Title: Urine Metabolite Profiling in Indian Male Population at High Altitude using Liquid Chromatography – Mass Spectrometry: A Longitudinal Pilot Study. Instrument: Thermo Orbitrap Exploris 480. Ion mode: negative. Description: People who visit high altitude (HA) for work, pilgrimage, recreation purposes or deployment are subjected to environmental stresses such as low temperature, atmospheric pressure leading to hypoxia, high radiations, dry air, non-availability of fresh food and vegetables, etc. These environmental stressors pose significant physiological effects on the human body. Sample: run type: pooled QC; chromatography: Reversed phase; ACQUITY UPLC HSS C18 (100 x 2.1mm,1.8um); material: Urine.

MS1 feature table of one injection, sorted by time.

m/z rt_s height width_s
459.222 438 2.2e7 18
229.017 439 9.1e7 6
329.160 439 5.6e7 9
341.123 440 1.8e8 8
683.254 440 2.5e7 5
243.033 441 1.2e9 6
220.097 441 4.8e7 6
275.092 441 3.9e7 5
679.262 441 2.3e7 5
481.206 442 1.0e8 5
435.222 442 8.8e7 6
319.139 442 4.2e7 4
613.358 442 4.1e7 5
357.100 443 4.3e7 5
341.069 443 2.5e7 6
685.270 443 2.2e7 5
343.139 444 3.5e8 4
687.285 444 8.7e7 4
387.165 444 2.8e7 7
201.113 444 2.8e7 5
249.112 444 2.1e7 4
675.322 445 3.2e7 4
316.122 445 2.2e7 5
331.175 446 1.3e8 6
583.311 446 5.3e7 5
294.134 446 5.1e7 5
419.191 446 4.0e7 6
495.222 446 3.0e7 4
511.290 447 1.4e8 5
227.128 447 4.7e7 8
624.337 447 2.3e7 5
461.238 448 1.2e8 8
407.170 448 7.9e7 5
356.153 448 6.3e7 6
271.154 448 2.2e7 10
417.212 449 1.3e8 9
429.175 449 6.4e7 5
239.001 449 6.2e7 6
367.139 449 5.3e7 7
411.201 449 3.2e7 7
222.113 450 2.9e8 4
213.022 450 5.5e7 5
215.038 450 3.9e7 6
627.373 450 2.2e7 10
339.180 450 2.2e7 7
345.154 451 1.3e8 5
343.175 451 6.3e7 9
425.180 451 3.5e7 7
423.165 451 3.2e7 5
251.128 451 2.8e7 8
330.137 451 2.4e7 5
442.189 451 2.2e7 5
385.168 452 2.9e7 6
350.163 452 2.2e7 5
352.085 453 2.5e8 6
259.027 453 3.8e7 6
226.144 454 2.1e7 5
443.155 455 4.3e8 6
465.248 455 3.2e8 6
909.410 455 9.9e7 5
931.503 455 9.0e7 6
875.441 455 5.8e7 4
853.347 455 4.6e7 4
887.316 455 4.0e7 4
433.207 456 4.9e7 7
811.410 456 3.2e7 4
835.410 456 2.4e7 6
487.253 457 4.0e7 10
245.139 457 3.4e7 5
429.212 457 2.1e7 5
369.154 458 8.6e7 8
509.274 458 7.2e7 5
389.181 458 2.4e7 6
231.033 459 6.6e7 6
227.038 459 3.3e7 6
411.201 460 6.1e7 5
345.191 460 4.9e7 16
354.137 460 3.9e7 5
409.186 461 1.9e8 5
300.127 461 2.7e7 7
301.165 462 5.7e7 4
495.295 462 4.2e7 5
443.227 462 2.5e7 6
359.080 462 2.5e7 5
413.217 463 1.7e8 5
250.144 463 2.7e7 5
419.227 464 5.7e7 4
393.191 465 1.2e8 6
357.191 465 4.2e7 14
567.316 465 3.8e7 5
371.170 465 3.7e7 9
465.248 467 3.5e7 9
185.118 467 2.6e7 5
431.227 467 2.3e7 5
229.053 468 2.5e8 7
489.269 468 1.6e8 8
197.807 468 3.0e7 11
407.170 468 2.7e7 5
195.810 468 2.4e7 16
315.181 469 2.5e7 5
359.206 471 3.0e7 20
347.206 471 2.7e7 14
292.039 474 1.4e8 6
395.206 475 2.5e8 7
371.206 475 2.6e7 17
471.259 476 3.4e7 13
227.128 477 2.9e7 7
195.810 477 2.9e7 4
378.101 478 3.5e7 8
373.131 479 2.2e7 8
528.262 480 9.7e7 11
413.217 480 4.6e7 8
378.173 481 5.1e7 4
162.023 481 4.9e7 4
393.191 482 2.6e7 5
491.285 482 2.2e7 5
367.157 483 4.7e7 7
179.071 483 3.9e7 5
397.186 484 2.2e7 9
195.810 485 4.2e7 9
199.804 485 2.8e7 23
311.095 486 2.6e7 7
267.123 487 2.4e8 5
397.222 487 1.1e8 6
380.189 492 2.7e7 5
195.810 496 4.5e7 6
411.201 497 2.8e7 5
471.241 497 2.1e7 8
369.173 499 2.0e8 9
199.804 500 3.0e7 11
510.252 500 2.9e7 13
449.253 515 2.6e8 5
485.230 516 5.3e7 5
160.842 521 6.4e7 65
162.839 521 6.3e7 43
195.810 521 5.4e7 29
164.836 521 2.1e7 34
199.804 525 3.4e7 17
816.529 544 2.7e7 69
195.810 545 7.8e7 20
826.558 545 4.6e7 61
162.839 551 3.7e7 7
827.562 552 2.2e7 68
178.050 558 1.3e8 183
195.810 559 1.1e8 14
199.804 559 6.2e7 34
160.842 564 2.7e7 21
197.807 565 1.4e8 70
195.810 566 1.1e8 15
199.804 566 6.6e7 23
134.894 574 3.3e7 4
195.810 576 9.3e7 15
153.868 585 2.6e7 22
136.891 590 3.2e7 6
195.810 591 7.5e7 4
134.894 593 1.6e8 10
153.868 601 2.2e7 4
134.894 602 1.0e8 7
100.934 602 2.7e7 11
153.868 603 2.2e7 16
197.807 604 6.2e7 49
100.934 607 3.0e7 7
195.810 617 4.8e7 10
136.891 617 4.5e7 5
134.894 619 1.5e8 20
136.891 630 2.6e7 5
100.934 636 3.3e7 4
134.894 642 6.0e7 8
100.934 645 3.1e7 10
134.894 647 5.6e7 15
100.934 657 3.6e7 14
134.894 662 4.1e7 7
100.934 662 3.4e7 4
100.934 668 3.6e7 10
265.147 668 3.1e7 41
134.894 669 4.1e7 12
100.934 677 3.2e7 4
100.934 679 3.0e7 4
100.934 692 2.9e7 9
134.894 695 3.0e7 11
100.934 699 2.9e7 14
134.895 701 2.2e7 5
134.894 711 2.6e7 14
100.934 719 2.5e7 5
100.934 727 2.4e7 3
134.894 728 2.3e7 12
100.934 730 2.4e7 8
100.934 741 2.4e7 9
100.934 750 2.2e7 7
100.934 754 2.1e7 4
100.934 763 2.2e7 11
100.934 772 2.1e7 13
132.868 846 6.4e7 4
134.865 846 5.6e7 4
190.928 846 2.5e7 4
160.842 848 5.4e7 10
224.061 849 7.1e7 11
246.074 849 3.0e7 7
238.077 849 2.7e7 11
178.050 851 8.2e7 22
246.074 856 2.5e7 8
197.807 859 1.7e8 21
195.810 859 1.4e8 21
116.928 860 4.3e7 5
178.051 866 5.8e7 6
